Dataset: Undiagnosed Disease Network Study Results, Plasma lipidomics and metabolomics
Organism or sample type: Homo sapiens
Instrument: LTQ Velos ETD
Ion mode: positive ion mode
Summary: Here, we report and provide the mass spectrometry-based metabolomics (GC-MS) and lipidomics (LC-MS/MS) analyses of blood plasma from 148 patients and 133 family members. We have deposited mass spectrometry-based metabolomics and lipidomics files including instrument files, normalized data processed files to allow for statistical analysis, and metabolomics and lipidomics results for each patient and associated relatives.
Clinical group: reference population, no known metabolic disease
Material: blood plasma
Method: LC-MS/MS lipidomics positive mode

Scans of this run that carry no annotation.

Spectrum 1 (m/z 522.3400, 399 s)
504.419 999
184.090 757
185.053 318
503.444 218
186.070 201
502.406 39
124.998 17

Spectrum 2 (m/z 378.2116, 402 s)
360.282 999
361.290 705
115.150 508
99.110 371
157.093 308
97.109 307
141.056 293
248.031 284
318.120 192
343.279 183
111.029 182
359.434 167
101.116 144
95.072 140

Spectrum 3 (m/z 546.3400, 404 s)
527.358 999
528.347 437
184.046 255
529.380 81
185.060 70
186.162 18

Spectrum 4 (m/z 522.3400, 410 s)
184.073 999
104.107 384
185.077 359
186.077 222
522.345 149
105.110 124
504.335 83
503.332 28
124.999 19
339.279 17
338.277 13
106.110 13
259.113 12
258.110 11

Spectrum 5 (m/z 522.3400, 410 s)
503.473 999
504.378 545
184.108 285
185.080 96
502.734 48
186.074 24

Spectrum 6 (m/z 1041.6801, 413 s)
184.073 999
104.107 568
521.343 493
520.340 341
522.345 294
185.077 174
503.332 105
105.110 102
502.329 75
504.335 59
186.077 56
258.110 29
125.000 28
523.348 21

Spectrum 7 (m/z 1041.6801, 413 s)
520.673 999
521.414 697
624.504 343
623.589 242
522.241 222
503.414 133
502.435 114
625.437 103
535.385 65
534.412 50
504.420 32
536.371 17
981.714 13
1022.683 10

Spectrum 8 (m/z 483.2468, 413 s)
184.073 999
483.247 724
104.107 368
146.982 236
337.273 133
464.312 99
185.077 46
439.221 34
299.257 33
258.110 19
125.000 17
465.316 16
405.240 15
359.254 14

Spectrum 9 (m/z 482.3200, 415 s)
464.347 999
184.088 265
104.114 107
146.976 19
359.246 17
465.341 16
337.274 11

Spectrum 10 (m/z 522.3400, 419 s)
184.073 999
104.107 458
185.077 393
522.345 281
186.077 270
105.110 146
504.334 127
339.279 21
106.110 19
125.000 18
445.262 15
260.113 14
259.116 12
258.109 10

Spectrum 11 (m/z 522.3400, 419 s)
504.346 999
184.047 183
503.408 126
185.070 77
186.060 51
502.338 38

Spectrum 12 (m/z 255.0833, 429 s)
237.171 999
195.058 447
213.079 248
209.187 239
219.229 232
167.188 104
181.236 100
197.166 76
137.147 50
123.116 48
227.236 46
177.182 42
121.104 42
153.108 37

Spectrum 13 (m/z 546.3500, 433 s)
184.073 999
104.107 481
546.356 443
528.345 143
258.110 30
185.077 29
529.348 25
363.290 24
105.110 12
125.000 11

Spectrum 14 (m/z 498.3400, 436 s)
184.073 999
185.077 439
186.078 346
104.107 39
480.335 28
125.000 15
315.279 15

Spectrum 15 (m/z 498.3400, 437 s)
480.350 999
184.049 924
479.370 554
185.060 370
186.063 217
478.413 58
481.065 37
125.011 17
104.135 15

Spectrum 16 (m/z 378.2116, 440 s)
360.302 999
361.201 605
99.035 431
157.072 355
114.973 341
248.194 326
97.084 314
113.152 254
318.239 233
123.092 227
101.097 210
141.146 203
359.429 178
343.314 147

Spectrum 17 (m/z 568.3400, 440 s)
509.263 999
104.107 400
568.336 150
146.982 46
363.289 16

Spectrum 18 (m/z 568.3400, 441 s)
509.258 999
551.423 61
550.424 56
510.268 21
549.459 20
533.439 12
532.504 11

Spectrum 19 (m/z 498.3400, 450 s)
184.073 999
104.107 389
185.077 354
186.077 181
498.345 156
105.110 104
480.335 66
479.332 49
314.277 20
258.110 13
315.280 13
125.000 13
106.110 12
259.113 10

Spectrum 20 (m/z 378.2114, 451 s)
360.144 999
361.181 688
99.035 380
157.134 303
115.127 274
97.090 264
123.153 245
248.081 233
343.225 184
113.108 179
111.116 174
141.082 139
267.871 110
125.122 100

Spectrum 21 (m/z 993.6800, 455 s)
184.073 999
497.343 627
104.107 611
496.340 420
498.345 409
185.077 200
105.110 113
479.332 109
478.329 80
480.334 73
186.077 67
258.110 28
125.000 24
313.274 17

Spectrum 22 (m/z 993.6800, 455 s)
497.391 999
496.417 760
498.335 562
600.471 464
601.446 351
599.461 254
479.364 166
478.358 129
480.350 76
511.372 69
510.366 58
512.357 36
934.720 23
975.690 16

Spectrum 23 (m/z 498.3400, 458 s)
184.073 999
104.107 437
185.077 349
498.344 230
186.077 215
105.110 131
480.334 98
479.331 25
315.279 18
314.278 16
106.110 16
125.000 16
258.109 15
259.112 12

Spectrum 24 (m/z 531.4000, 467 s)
184.073 999
104.107 439
185.077 349
531.404 275
186.077 221
105.110 141
513.394 117
512.392 29
348.337 20
106.110 15
125.000 15
258.110 14
346.333 11

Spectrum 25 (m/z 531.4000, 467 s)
513.440 999
512.468 868
184.083 330
185.075 122
511.602 58
186.045 51
514.334 10

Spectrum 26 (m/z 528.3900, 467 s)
184.073 999
104.107 411
528.392 370
510.382 107
258.110 21
345.326 17

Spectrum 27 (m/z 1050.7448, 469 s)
184.073 999
104.107 588
529.398 577
522.355 559
511.388 104
504.344 98
523.357 65
530.401 49
258.110 29
125.000 21
185.077 18
346.334 15
339.289 15
105.110 13

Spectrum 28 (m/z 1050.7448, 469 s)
522.419 999
529.451 989
625.509 413
632.587 400
504.434 154
511.474 152
543.465 76
536.413 68
528.705 59
523.349 32
631.704 26
530.157 23
991.926 21
1032.879 19

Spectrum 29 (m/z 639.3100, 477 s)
583.249 999
527.186 306
582.246 296
526.183 170
639.311 163
394.089 85
395.091 70
393.086 56
337.023 33
338.026 29
471.123 29
525.180 28
581.243 22
470.122 21

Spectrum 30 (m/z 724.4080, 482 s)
707.512 999
706.557 907
594.519 378
664.612 366
479.428 326
675.703 311
663.415 295
536.490 290
520.403 258
666.608 252
492.487 250
690.647 239
688.773 228
705.610 227

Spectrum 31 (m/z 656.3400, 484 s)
639.398 999
638.729 110
600.394 91
597.459 17
595.358 15
621.454 15
544.176 14
599.396 14
370.348 13
637.736 13
506.526 13
596.367 10

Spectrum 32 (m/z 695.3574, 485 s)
677.509 999
678.569 653
637.443 624
635.370 524
686.892 509
184.111 400
656.943 397
409.219 346
363.300 312
565.374 307
507.134 286
607.501 279
619.503 274
393.201 254

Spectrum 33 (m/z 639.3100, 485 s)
583.248 999
527.186 298
582.245 220
639.311 162
526.183 140
394.089 86
395.091 70
393.087 47
337.024 33
338.026 29
339.027 24
525.175 22
471.124 21
295.111 15

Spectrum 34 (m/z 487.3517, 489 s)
469.353 999
346.334 213
470.258 29
426.407 23
443.370 14
431.241 12
427.220 10

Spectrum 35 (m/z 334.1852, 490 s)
317.168 999
316.243 988
169.079 292
113.039 286
97.075 281
115.097 281
101.085 268
171.180 257
299.093 242
109.039 230
157.070 212
166.988 205
149.048 203
215.137 153

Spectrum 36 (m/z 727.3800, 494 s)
669.330 999
727.383 346
613.267 305
369.182 75
557.208 41
123.041 23
505.357 20
253.144 17
162.821 16
106.019 16
119.075 16
100.079 16
218.125 16
588.636 15

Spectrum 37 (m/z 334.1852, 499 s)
317.253 999
316.167 766
169.095 333
171.089 297
101.077 287
149.044 233
113.117 203
274.281 176
123.143 157
167.138 152
139.045 147
215.113 146
299.269 146
157.201 131

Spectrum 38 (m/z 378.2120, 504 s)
318.210 999
336.220 250
319.194 39
98.975 35
97.064 32
99.044 27
115.075 16
113.059 14
141.091 13
95.085 10
123.080 10
131.070 10

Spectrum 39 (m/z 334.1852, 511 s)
317.219 999
316.280 643
171.084 322
97.121 314
169.084 220
113.155 207
157.134 201
99.122 191
115.133 162
149.140 136
299.182 133
215.017 125
111.109 108
274.225 104

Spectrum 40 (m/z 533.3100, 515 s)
515.447 999
497.460 299
524.850 223
473.324 193
516.360 174
514.497 129
475.237 82
403.363 81
498.272 80
487.480 71
445.451 67
389.423 58
501.383 51
417.412 47

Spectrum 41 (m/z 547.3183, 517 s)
529.487 999
530.450 217
528.692 179
487.337 176
433.440 140
511.502 134
417.272 126
489.391 77
512.445 57
459.274 56
501.445 54
485.508 49
488.462 48
471.344 43

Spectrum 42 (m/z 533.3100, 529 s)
515.453 999
497.518 242
524.745 230
516.325 203
473.297 150
403.318 128
514.678 117
475.355 103
445.359 80
487.417 67
501.432 61
498.340 59
391.384 50
489.428 48

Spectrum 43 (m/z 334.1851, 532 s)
317.264 999
316.290 636
101.107 306
115.150 300
149.112 281
99.106 276
299.235 263
157.052 254
167.191 234
169.090 217
171.105 189
215.127 149
109.116 129
111.078 120

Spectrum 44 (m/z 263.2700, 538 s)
132.140 999
245.246 514
217.182 45
151.183 31
149.155 31
205.246 30
123.134 29
163.165 27
203.253 26
135.133 26
175.213 23
227.226 20
137.140 19
235.240 19

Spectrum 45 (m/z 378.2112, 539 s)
360.337 999
361.278 840
115.031 484
318.323 433
99.075 374
157.156 362
113.106 343
97.080 332
248.126 238
343.283 177
137.116 162
95.131 132
195.138 118
342.166 117

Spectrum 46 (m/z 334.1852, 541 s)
317.182 999
316.233 676
171.102 281
169.101 250
97.089 246
101.119 233
149.100 189
113.113 176
167.150 122
274.274 121
157.151 119
99.077 106
215.155 93
299.197 90

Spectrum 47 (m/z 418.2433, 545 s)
401.263 999
402.208 224
359.211 142
383.295 124
363.135 123
373.395 86
275.164 69
391.380 65
361.108 60
331.305 56
409.909 52
293.207 49
127.055 49
289.293 43

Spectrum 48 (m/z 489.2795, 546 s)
489.282 999
146.982 776
342.308 451
343.311 112
444.257 89
341.304 68
147.985 58
148.986 36
445.332 34
445.260 18
176.993 16
109.101 16
286.293 14

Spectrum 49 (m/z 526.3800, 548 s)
184.073 999
104.107 432
185.077 345
526.376 223
186.077 218
105.110 130
508.366 102
507.363 44
343.310 23
125.000 18
106.110 14
342.308 14
258.110 10
259.114 10

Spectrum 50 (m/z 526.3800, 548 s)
507.441 999
508.382 547
184.104 264
185.094 80
506.820 47
186.034 28
526.384 17

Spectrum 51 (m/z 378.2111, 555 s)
360.289 999
361.204 786
99.036 596
115.047 401
157.014 401
97.127 396
248.118 363
141.109 329
113.078 300
101.068 252
111.145 220
123.156 213
109.072 166
318.265 159

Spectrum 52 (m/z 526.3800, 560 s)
184.073 999
526.377 634
104.107 464
185.077 400
186.077 290
105.110 149
508.364 141
283.263 54
199.132 37
465.233 25
343.311 22
106.110 20
298.126 15
258.110 13

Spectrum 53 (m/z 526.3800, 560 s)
508.445 999
507.455 192
184.077 190
509.389 157
185.058 77
186.151 44
506.414 42
465.323 23
466.319 19
327.325 15
283.272 14
518.042 14
490.405 13
436.532 13

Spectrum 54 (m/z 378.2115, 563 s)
360.101 999
361.192 695
99.003 557
248.218 331
157.121 322
97.125 315
115.074 310
113.121 283
101.089 218
343.291 209
231.129 193
318.206 181
320.052 156
141.114 153

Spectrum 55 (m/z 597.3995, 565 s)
219.150 999
579.555 234
580.463 219
578.924 85
467.223 68
537.264 62
539.342 45
524.276 42
565.474 41
353.213 35
523.347 35
497.238 33
509.408 28
295.183 28

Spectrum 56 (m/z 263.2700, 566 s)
132.112 999
245.213 559
149.138 38
217.152 37
203.245 30
165.190 29
123.156 28
205.189 28
175.187 26
146.142 25
221.147 24
135.127 24
151.135 22
163.178 22

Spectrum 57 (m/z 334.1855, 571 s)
317.127 999
316.151 586
97.106 321
171.030 273
169.126 230
115.095 184
149.085 180
299.177 177
101.080 173
157.141 169
113.133 161
99.039 160
167.049 134
215.052 131

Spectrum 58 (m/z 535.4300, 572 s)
517.417 999
535.429 777
499.444 225
485.445 215
467.401 185
503.433 176
375.366 107
391.353 83
377.285 80
457.415 79
143.032 47
357.363 46
263.241 36
518.271 36

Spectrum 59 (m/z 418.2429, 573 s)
401.231 999
402.227 200
359.261 138
363.241 137
383.324 128
275.158 79
373.284 69
305.260 68
151.139 67
321.146 67
384.294 64
303.208 62
331.353 58
361.337 58

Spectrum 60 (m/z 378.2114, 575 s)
360.156 999
361.115 631
99.046 565
157.132 389
115.107 379
113.121 364
97.068 314
101.123 312
141.126 308
123.028 246
318.269 230
111.051 224
139.144 199
343.224 185

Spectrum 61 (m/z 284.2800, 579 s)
266.306 999
267.256 83
249.277 46
114.131 20
192.221 20
157.202 20
142.179 19
128.147 19
136.141 18
171.218 17
163.208 15
129.153 14
143.164 14
137.180 12

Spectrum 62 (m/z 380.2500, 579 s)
380.247 999
320.226 229
338.236 100
98.975 22
321.209 17

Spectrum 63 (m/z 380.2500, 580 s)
380.247 999
320.251 124
321.223 26
362.281 18
361.335 8
338.213 8

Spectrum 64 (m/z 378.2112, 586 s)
360.271 999
361.291 886
99.082 459
115.130 396
113.014 378
157.151 329
248.142 301
141.162 301
318.189 257
359.242 233
111.127 228
343.305 217
101.064 214
123.104 199

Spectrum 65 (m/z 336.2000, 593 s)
318.227 999
319.245 519
276.162 158
97.101 140
248.293 116
278.237 93
301.187 79
164.169 67
222.155 64
123.133 59
111.094 57
137.171 54
277.206 51
195.219 50

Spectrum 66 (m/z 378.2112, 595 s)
360.445 999
361.303 724
248.126 450
99.126 438
115.070 419
157.122 351
97.125 347
101.138 341
318.271 319
141.129 277
111.131 237
320.294 209
290.187 147
343.172 121

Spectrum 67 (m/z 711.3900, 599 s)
369.182 999
447.170 298
123.041 241
237.109 153
137.057 122
195.099 113
181.083 98
223.094 94
193.083 86
267.120 85
209.079 84
337.160 81
613.408 77
251.125 76

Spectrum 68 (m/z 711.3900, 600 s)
653.343 999
693.400 226
581.357 155
651.411 152
369.137 135
694.380 106
613.390 90
652.508 89
481.255 82
623.422 76
467.279 73
703.023 61
293.135 60
367.205 56

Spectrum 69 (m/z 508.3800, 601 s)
490.325 999
491.350 760
489.315 290
181.103 232
448.234 225
240.159 190
449.245 158
378.338 145
471.505 137
157.157 133
472.500 128
464.192 120
123.133 118
497.130 115

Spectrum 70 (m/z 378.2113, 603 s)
360.249 999
361.218 623
157.104 511
99.043 468
115.063 383
97.090 369
113.088 253
123.114 236
248.235 209
359.306 195
141.034 195
318.278 189
343.269 164
95.131 153

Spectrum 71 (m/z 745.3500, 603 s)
687.295 999
631.234 714
184.073 344
123.041 107
387.147 102
133.086 89
688.309 86
575.172 75
195.099 64
383.195 56
392.933 52
223.096 47
209.077 45
652.783 43

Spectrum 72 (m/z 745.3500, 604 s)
687.332 999
727.587 253
728.612 128
685.319 72
615.478 63
657.444 28
726.518 24
557.392 21
311.174 19
184.142 18
710.301 18
515.167 16
309.206 16
599.427 15

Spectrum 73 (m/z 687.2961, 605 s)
631.235 999
575.172 783
387.148 659
687.297 243
331.086 235
198.992 191
519.109 142
239.047 24
147.117 18
275.023 17
245.094 15
189.164 12

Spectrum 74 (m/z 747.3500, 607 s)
689.343 999
729.719 397
688.374 321
617.472 177
728.875 145
687.475 140
730.599 136
738.531 113
184.114 100
686.728 63
659.538 61
712.604 56
703.268 48
601.346 47

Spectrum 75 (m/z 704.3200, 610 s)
184.073 999
133.086 492
177.112 197
185.076 85
102.067 62
117.091 44
199.128 44
443.978 41
520.003 39
221.141 38
539.818 34
146.170 34
301.336 33
330.710 33

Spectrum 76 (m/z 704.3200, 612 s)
695.317 999
687.443 599
686.701 519
696.132 250
685.678 108
669.417 81
184.048 75
574.371 70
645.389 63
644.277 62
668.094 62
646.407 62
573.502 51
643.448 49

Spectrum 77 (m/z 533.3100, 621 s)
515.505 999
497.497 365
516.332 171
524.883 157
473.331 145
403.375 99
514.567 95
498.227 69
279.327 63
475.449 59
445.342 48
459.327 47
487.422 45
343.329 42

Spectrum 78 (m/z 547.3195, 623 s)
529.456 999
530.308 432
528.621 402
487.196 226
511.228 186
417.298 167
489.361 135
512.393 116
485.459 97
459.333 86
415.246 74
471.268 69
503.313 67
321.237 62

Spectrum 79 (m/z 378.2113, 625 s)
361.165 999
360.272 882
99.109 637
157.102 633
97.075 567
115.096 542
248.223 433
318.141 392
113.065 354
141.154 301
111.097 279
101.067 234
125.139 223
109.150 197

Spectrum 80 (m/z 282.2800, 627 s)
265.298 999
247.265 500
282.276 283
264.209 72
212.229 44
149.167 42
198.249 40
170.184 32
184.226 29
156.132 29
137.150 29
226.237 29
151.193 28
142.160 28

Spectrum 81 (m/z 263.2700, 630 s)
132.132 999
245.198 317
217.146 33
146.101 30
205.142 26
203.217 23
227.282 20
246.177 17
221.196 16
137.132 15
235.131 14
189.172 14
175.204 14
109.107 14

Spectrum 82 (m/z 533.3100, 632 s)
515.445 999
497.434 357
524.785 198
516.395 150
473.301 138
514.577 83
403.230 75
265.186 55
475.345 53
487.544 47
445.300 46
279.276 46
498.259 35
431.436 34

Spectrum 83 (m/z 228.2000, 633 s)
211.165 999
193.134 764
175.202 366
170.041 235
192.220 113
182.186 86
169.125 67
186.128 57
168.169 51
97.101 50
124.142 47
151.191 43
187.034 32
119.144 31

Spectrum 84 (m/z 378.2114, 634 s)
360.348 999
361.201 963
99.093 607
97.127 467
318.313 439
157.109 419
113.073 317
248.167 313
123.109 282
139.118 259
141.097 253
101.110 252
343.237 166
171.143 162

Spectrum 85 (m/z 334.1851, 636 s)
317.199 999
316.150 478
171.177 240
101.115 239
97.078 167
115.088 162
157.086 151
113.064 139
299.239 136
167.139 132
274.168 127
149.003 121
169.141 119
215.209 106

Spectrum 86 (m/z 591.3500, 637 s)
573.497 999
574.394 374
531.382 238
461.306 187
533.438 157
572.665 144
555.484 116
491.452 108
503.472 96
582.897 91
545.513 83
529.497 83
559.571 82
517.504 76

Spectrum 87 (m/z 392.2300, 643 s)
374.362 999
375.214 993
149.015 420
357.264 381
280.170 356
113.056 317
157.132 216
99.020 193
332.278 188
262.219 176
279.193 168
167.004 160
150.092 147
329.301 142

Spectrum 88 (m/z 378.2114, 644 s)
360.279 999
361.200 895
99.120 628
97.135 533
115.116 517
248.262 454
157.112 403
111.044 313
113.021 304
101.100 297
123.102 282
318.073 232
343.173 218
141.129 212

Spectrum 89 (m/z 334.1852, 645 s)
317.214 999
316.239 623
171.170 254
299.185 208
109.093 207
169.173 187
149.099 173
115.140 163
157.084 161
123.142 147
274.139 147
215.227 142
113.142 128
99.077 124

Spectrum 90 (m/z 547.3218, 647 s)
529.482 999
530.409 443
528.513 265
487.230 211
489.317 130
417.263 129
512.368 103
459.391 89
511.581 82
538.703 74
433.348 67
501.511 63
503.401 60
448.971 54

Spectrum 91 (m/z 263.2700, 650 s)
132.121 999
245.166 273
146.143 37
217.125 32
203.150 22
227.196 21
205.204 21
167.202 16
151.034 16
123.152 15
221.154 15
235.293 15
175.183 13
246.162 12
